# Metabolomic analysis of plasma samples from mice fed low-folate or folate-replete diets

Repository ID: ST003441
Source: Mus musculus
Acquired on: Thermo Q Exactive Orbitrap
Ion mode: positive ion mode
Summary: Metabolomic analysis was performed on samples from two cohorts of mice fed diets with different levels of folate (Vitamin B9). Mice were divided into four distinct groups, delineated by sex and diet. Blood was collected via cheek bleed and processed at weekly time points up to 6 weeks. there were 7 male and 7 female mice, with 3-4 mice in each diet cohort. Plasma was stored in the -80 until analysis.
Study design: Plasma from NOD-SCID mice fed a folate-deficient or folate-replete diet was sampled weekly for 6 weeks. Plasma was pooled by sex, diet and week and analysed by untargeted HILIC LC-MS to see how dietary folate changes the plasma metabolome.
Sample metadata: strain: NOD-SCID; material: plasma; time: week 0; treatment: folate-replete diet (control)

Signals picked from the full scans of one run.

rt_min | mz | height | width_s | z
1.83 | 261.221 | 1.0e6 | 20 | -
1.83 | 266.248 | 9.5e5 | 17 | -
1.85 | 568.340 | 4.5e7 | 23 | 1
1.85 | 184.073 | 1.9e7 | 35 | -
1.85 | 546.356 | 1.6e7 | 24 | 1
1.85 | 115.112 | 1.5e7 | 10 | 1
1.85 | 294.242 | 4.9e6 | 23 | 1
1.85 | 252.232 | 4.4e6 | 17 | 1
1.85 | 173.154 | 4.1e6 | 10 | 1
1.85 | 548.373 | 2.2e6 | 21 | 1
1.85 | 502.293 | 2.0e6 | 21 | -
1.85 | 208.191 | 1.8e6 | 10 | -
1.85 | 520.308 | 1.5e6 | 18 | -
1.85 | 268.154 | 1.1e6 | 10 | -
1.85 | 299.258 | 1.0e6 | 13 | -
1.85 | 281.247 | 1.0e6 | 17 | -
1.85 | 295.226 | 9.8e5 | 18 | -
1.87 | 524.371 | 1.2e8 | 24 | 1
1.87 | 191.164 | 6.1e7 | 10 | 1
1.87 | 522.356 | 5.2e7 | 23 | 1
1.87 | 510.356 | 5.1e6 | 23 | 1
1.87 | 518.323 | 4.3e6 | 24 | 1
1.87 | 310.237 | 2.6e6 | 20 | 1
1.87 | 156.138 | 2.3e6 | 9 | -
1.87 | 299.277 | 2.2e6 | 20 | -
1.87 | 228.196 | 2.0e6 | 22 | 1
1.87 | 317.288 | 1.7e6 | 15 | -
1.87 | 100.076 | 1.4e6 | 11 | -
1.89 | 542.324 | 7.6e6 | 23 | 1
1.89 | 478.293 | 2.3e6 | 21 | 1
1.89 | 268.227 | 2.1e6 | 17 | 1
1.89 | 292.227 | 1.8e6 | 20 | -
1.89 | 307.238 | 1.2e6 | 18 | 1
1.89 | 158.154 | 1.2e6 | 14 | -
1.89 | 296.131 | 1.1e6 | 10 | -
1.89 | 358.222 | 1.0e6 | 11 | -
1.91 | 496.340 | 3.0e8 | 21 | 1
1.91 | 520.340 | 2.3e8 | 22 | 1
1.91 | 544.340 | 4.1e7 | 22 | 1
1.91 | 482.324 | 3.8e6 | 23 | 1
1.91 | 312.253 | 3.1e6 | 22 | -
1.91 | 454.293 | 3.0e6 | 21 | -
1.91 | 270.243 | 2.5e6 | 20 | 1
1.91 | 328.248 | 2.4e6 | 16 | -
1.91 | 308.222 | 2.0e6 | 25 | 1
1.91 | 342.227 | 1.7e6 | 18 | -
1.91 | 276.232 | 1.3e6 | 23 | -
1.91 | 226.217 | 1.2e6 | 16 | -
1.91 | 326.232 | 1.1e6 | 23 | -
1.91 | 508.339 | 1.1e6 | 22 | -
1.91 | 478.329 | 1.0e6 | 14 | -
1.93 | 494.324 | 6.1e6 | 20 | 1
1.93 | 237.148 | 2.9e6 | 10 | -
1.93 | 330.264 | 2.2e6 | 18 | 1
1.93 | 813.681 | 1.8e6 | 44 | -
1.93 | 254.211 | 1.1e6 | 8 | -
1.93 | 251.185 | 1.0e6 | 9 | -
1.95 | 520.381 | 1.4e6 | 20 | -
1.95 | 255.159 | 1.1e6 | 13 | -
1.95 | 288.253 | 1.0e6 | 16 | -
1.97 | 332.279 | 3.3e6 | 15 | 1
1.97 | 496.378 | 1.9e6 | 23 | -
1.97 | 269.099 | 1.4e6 | 17 | -
1.97 | 991.671 | 1.2e6 | 17 | 1
1.99 | 186.149 | 1.9e6 | 10 | -
1.99 | 243.102 | 1.7e6 | 10 | -
2.01 | 73.065 | 9.0e6 | 6 | -
2.01 | 468.309 | 1.6e6 | 16 | 1
2.01 | 482.361 | 1.4e6 | 20 | -
2.01 | 240.196 | 9.6e5 | 12 | -
2.03 | 172.133 | 3.0e6 | 13 | 1
2.03 | 149.023 | 2.2e6 | 572 | -
2.05 | 149.117 | 1.1e7 | 7 | 1
2.05 | 131.107 | 1.9e6 | 7 | -
2.05 | 109.101 | 1.1e6 | 13 | -
2.05 | 155.107 | 1.0e6 | 16 | -
2.05 | 432.280 | 1.0e6 | 9 | -
2.06 | 388.254 | 1.8e6 | 9 | 1
2.06 | 512.335 | 1.1e6 | 16 | -
2.08 | 226.180 | 3.3e7 | 7 | 1
2.08 | 244.191 | 1.0e7 | 7 | 1
2.08 | 198.185 | 2.0e6 | 8 | -
2.08 | 180.175 | 1.9e6 | 7 | 1
2.08 | 387.248 | 1.3e6 | 8 | -
2.10 | 193.144 | 1.2e6 | 8 | -
2.12 | 135.102 | 2.6e8 | 9 | 1
2.12 | 89.060 | 3.7e7 | 9 | 1
2.12 | 73.065 | 2.4e7 | 10 | 1
2.12 | 136.105 | 1.8e7 | 9 | 1
2.12 | 117.091 | 1.8e7 | 9 | 1
2.12 | 152.128 | 6.7e6 | 9 | 1
2.12 | 344.228 | 2.6e6 | 9 | 1
2.12 | 327.201 | 1.0e6 | 7 | -
2.12 | 533.325 | 9.6e5 | 9 | 1
2.14 | 114.091 | 1.6e7 | 9 | 1
2.14 | 130.086 | 9.2e6 | 9 | -
2.14 | 312.218 | 2.0e6 | 7 | -
2.16 | 283.175 | 8.4e6 | 6 | 1
2.16 | 300.201 | 6.6e6 | 7 | 1
2.16 | 158.118 | 1.1e6 | 10 | -
